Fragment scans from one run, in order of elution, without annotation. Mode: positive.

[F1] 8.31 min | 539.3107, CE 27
<142.938, 100>

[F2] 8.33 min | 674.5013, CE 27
<85.924, 2>; <138.997, 2>; <182.864, 2>; <184.072, 8>; <241.146, 2>; <336.707, 2>; <337.233, 3>; <338.235, 3>; <381.687, 2>; <385.905, 2>; <490.878, 2>; <531.251, 2>; <569.929, 2>; <674.500, 100>

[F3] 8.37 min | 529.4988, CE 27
<117.872, 2>; <128.991, 2>; <160.001, 2>; <255.231, 4>; <256.234, 2>; <272.257, 6>; <273.260, 6>; <283.261, 3>; <284.265, 3>; <300.289, 3>; <301.291, 4>; <306.033, 2>; <529.499, 100>

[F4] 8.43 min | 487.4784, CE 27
<91.882, 1>; <221.079, 1>; <255.230, 3>; <256.234, 7>; <256.262, 4>; <257.237, 10>; <257.265, 13>; <258.240, 4>; <258.269, 10>; <259.271, 5>; <285.266, 1>; <451.231, 1>; <487.479, 100>

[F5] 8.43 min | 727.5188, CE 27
<169.057, 1>; <221.756, 1>; <306.091, 1>; <342.421, 1>; <409.345, 1>; <428.273, 1>; <445.264, 6>; <447.282, 2>; <581.453, 2>; <710.492, 8>; <727.519, 100>

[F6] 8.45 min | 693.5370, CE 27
<100.092, 34>; <129.065, 49>; <147.076, 54>; <151.110, 34>; <168.081, 32>; <184.073, 91>; <287.025, 36>; <341.083, 34>; <344.807, 38>; <396.182, 38>; <479.324, 44>; <490.969, 36>; <510.427, 100>; <550.759, 35>; <634.423, 55>; <658.383, 39>

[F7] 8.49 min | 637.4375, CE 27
<217.080, 21>; <257.111, 20>; <325.209, 15>; <335.217, 3>; <339.189, 6>; <343.220, 5>; <355.183, 7>; <357.199, 100>; <637.437, 84>

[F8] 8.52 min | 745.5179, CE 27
<109.120, 1>; <130.153, 1>; <164.919, 1>; <184.072, 8>; <201.036, 1>; <202.863, 1>; <203.051, 3>; <465.279, 11>; <467.294, 1>; <552.117, 1>; <561.722, 1>; <742.413, 1>; <745.518, 100>

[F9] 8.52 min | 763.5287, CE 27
<126.995, 1>; <182.987, 1>; <184.072, 3>; <337.233, 1>; <407.831, 1>; <407.864, 1>; <763.528, 100>

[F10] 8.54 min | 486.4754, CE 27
<228.231, 5>; <229.234, 8>; <230.237, 4>; <255.230, 3>; <256.234, 6>; <256.262, 4>; <257.237, 4>; <257.265, 7>; <258.268, 4>; <283.261, 2>; <284.265, 6>; <285.268, 5>; <486.476, 100>

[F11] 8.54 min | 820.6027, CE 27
<86.096, 6>; <146.981, 2>; <184.072, 100>; <185.075, 2>; <637.476, 52>; <761.468, 9>; <820.614, 3>

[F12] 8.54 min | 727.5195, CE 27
<133.997, 2>; <406.187, 3>; <406.246, 2>; <445.264, 7>; <580.465, 2>; <596.325, 2>; <710.493, 5>; <715.729, 2>; <727.518, 100>

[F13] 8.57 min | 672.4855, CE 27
<89.059, 2>; <133.085, 2>; <177.111, 1>; <184.072, 2>; <227.126, 1>; <319.222, 2>; <320.225, 2>; <335.217, 5>; <336.220, 4>; <338.273, 1>; <375.248, 2>; <376.251, 3>; <391.244, 1>; <392.246, 2>; <399.235, 1>; <532.366, 1>; <572.393, 1>; <672.485, 100>

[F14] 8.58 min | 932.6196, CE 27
<203.105, 4>; <259.167, 100>

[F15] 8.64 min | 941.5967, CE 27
<150.845, 1>; <154.826, 1>; <202.860, 1>; <331.851, 1>; <335.255, 1>; <337.270, 2>; <406.407, 2>; <406.440, 2>; <406.470, 2>; <459.980, 1>; <463.413, 1>; <628.713, 1>; <932.762, 1>; <941.596, 100>

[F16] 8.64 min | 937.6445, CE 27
<415.172, 53>; <416.176, 91>; <417.178, 93>; <418.181, 31>; <472.238, 88>; <473.241, 75>; <474.243, 32>; <528.300, 75>; <529.303, 100>; <530.305, 41>; <564.228, 31>; <565.231, 45>; <583.240, 40>; <621.292, 36>; <622.297, 33>; <677.354, 39>; <678.357, 32>; <734.420, 39>

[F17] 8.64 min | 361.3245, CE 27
<97.054, 12>; <122.952, 11>; <165.829, 12>; <329.107, 12>; <361.325, 100>

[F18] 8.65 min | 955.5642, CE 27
<198.054, 2>; <311.270, 2>; <620.241, 3>; <751.515, 16>; <955.563, 100>

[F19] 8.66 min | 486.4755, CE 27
<200.199, 3>; <201.203, 3>; <228.231, 5>; <229.234, 7>; <230.237, 3>; <255.230, 2>; <256.233, 4>; <256.262, 3>; <257.237, 2>; <257.265, 5>; <258.268, 2>; <283.261, 2>; <284.265, 7>; <285.268, 5>; <311.292, 1>; <312.296, 3>; <313.299, 2>; <486.475, 100>

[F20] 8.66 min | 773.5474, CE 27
<86.096, 2>; <124.999, 2>; <184.072, 100>; <185.076, 12>; <773.547, 7>

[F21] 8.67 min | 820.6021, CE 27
<86.096, 7>; <184.072, 100>; <637.476, 68>; <752.518, 6>; <761.468, 12>; <820.614, 3>

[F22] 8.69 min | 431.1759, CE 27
<431.106, 1>; <431.176, 100>; <431.246, 1>

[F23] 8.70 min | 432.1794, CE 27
<432.110, 1>; <432.124, 1>; <432.179, 100>; <432.249, 1>

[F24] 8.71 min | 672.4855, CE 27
<89.059, 3>; <106.132, 1>; <133.085, 5>; <177.111, 2>; <184.072, 3>; <319.221, 1>; <320.226, 1>; <335.217, 7>; <336.220, 6>; <375.248, 2>; <376.251, 2>; <391.242, 2>; <392.246, 3>; <407.651, 1>; <459.277, 1>; <532.365, 3>; <572.396, 1>; <672.485, 100>

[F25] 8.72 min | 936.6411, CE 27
<415.172, 75>; <416.176, 100>; <417.178, 43>; <471.235, 44>; <472.238, 82>; <473.241, 42>; <527.297, 42>; <528.300, 95>; <529.303, 60>; <564.226, 41>; <565.230, 34>; <582.239, 27>; <583.240, 29>; <620.289, 31>; <621.293, 30>; <677.354, 33>; <732.415, 21>; <733.418, 29>

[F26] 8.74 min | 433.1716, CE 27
<433.177, 100>

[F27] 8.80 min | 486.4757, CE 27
<200.199, 7>; <201.203, 7>; <202.206, 2>; <206.189, 1>; <228.231, 2>; <229.234, 3>; <255.231, 1>; <256.234, 4>; <256.261, 2>; <257.236, 2>; <257.265, 4>; <258.269, 2>; <284.264, 3>; <285.268, 2>; <311.292, 2>; <312.295, 6>; <313.299, 7>; <486.475, 100>

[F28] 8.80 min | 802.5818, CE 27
<86.096, 3>; <184.072, 100>; <185.076, 22>; <186.076, 9>; <784.572, 4>

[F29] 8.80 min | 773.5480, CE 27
<86.096, 3>; <184.072, 100>; <185.075, 13>; <705.476, 3>; <773.547, 8>

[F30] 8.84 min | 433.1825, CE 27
<167.069, 1>; <173.497, 2>; <433.176, 100>

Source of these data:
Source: Helicoverpa armigera
Acquired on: Thermo Fusion Tribrid Orbitrap
Sample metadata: time: early response (0.5-6 h); medium: artificial diet; method: positive mode; material: whole larvae; treatment: artificial diet (control); chromatography: Reversed phase; ACQUITY UPLC HSS T3 (100 x 2.1mm,1.8um)
Dataset: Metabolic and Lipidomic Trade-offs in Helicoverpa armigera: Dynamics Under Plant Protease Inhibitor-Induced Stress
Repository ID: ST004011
